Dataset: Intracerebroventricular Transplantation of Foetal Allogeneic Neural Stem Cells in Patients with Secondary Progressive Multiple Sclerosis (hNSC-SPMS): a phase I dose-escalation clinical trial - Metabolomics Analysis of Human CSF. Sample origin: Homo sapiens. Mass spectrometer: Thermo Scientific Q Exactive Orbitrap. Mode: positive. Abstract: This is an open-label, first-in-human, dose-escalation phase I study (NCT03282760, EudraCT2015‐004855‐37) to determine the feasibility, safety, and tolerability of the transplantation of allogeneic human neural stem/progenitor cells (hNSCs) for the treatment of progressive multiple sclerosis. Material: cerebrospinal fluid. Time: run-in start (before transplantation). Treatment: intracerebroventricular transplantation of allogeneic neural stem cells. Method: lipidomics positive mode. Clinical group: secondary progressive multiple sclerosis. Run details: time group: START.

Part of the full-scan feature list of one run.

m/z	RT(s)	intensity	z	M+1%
390.910	24	4.4e5	-	-
308.908	24	4.2e5	-	-
480.927	24	4.2e5	-	-
562.930	24	3.9e5	-	-
265.035	24	2.9e5	-	-
263.056	25	4.5e6	-	-
191.077	25	3.1e5	-	-
575.105	28	3.0e5	1	45
453.167	29	1.7e7	1	27
473.264	29	1.4e7	1	29
437.193	29	1.2e7	1	27
415.211	29	8.7e6	1	26
432.238	29	1.3e6	-	-
869.375	29	3.1e5	-	-
262.982	34	3.2e5	-	-
247.004	35	9.4e5	-	-
493.013	35	4.9e5	1	24
575.016	35	2.8e5	-	-
329.007	37	1.1e6	1	18
344.984	37	5.7e5	1	10
411.010	37	5.1e5	1	22
413.073	38	6.3e5	1	29
429.047	38	3.3e5	1	32
263.056	41	3.4e6	-	-
285.038	41	5.5e5	-	-
264.055	41	4.3e5	-	-
265.053	41	3.4e5	-	-
323.065	41	3.0e5	1	26
337.074	45	2.2e7	1	26
225.043	45	5.6e6	-	-
353.048	45	3.1e6	1	21
227.022	45	2.2e6	-	-
250.038	45	1.3e6	-	-
300.061	45	1.3e6	-	-
229.001	45	1.3e6	-	-
226.042	45	7.7e5	1	10
252.017	45	7.2e5	-	-
227.039	45	5.7e5	-	-
267.090	45	4.2e5	-	-
283.047	45	3.0e5	-	-
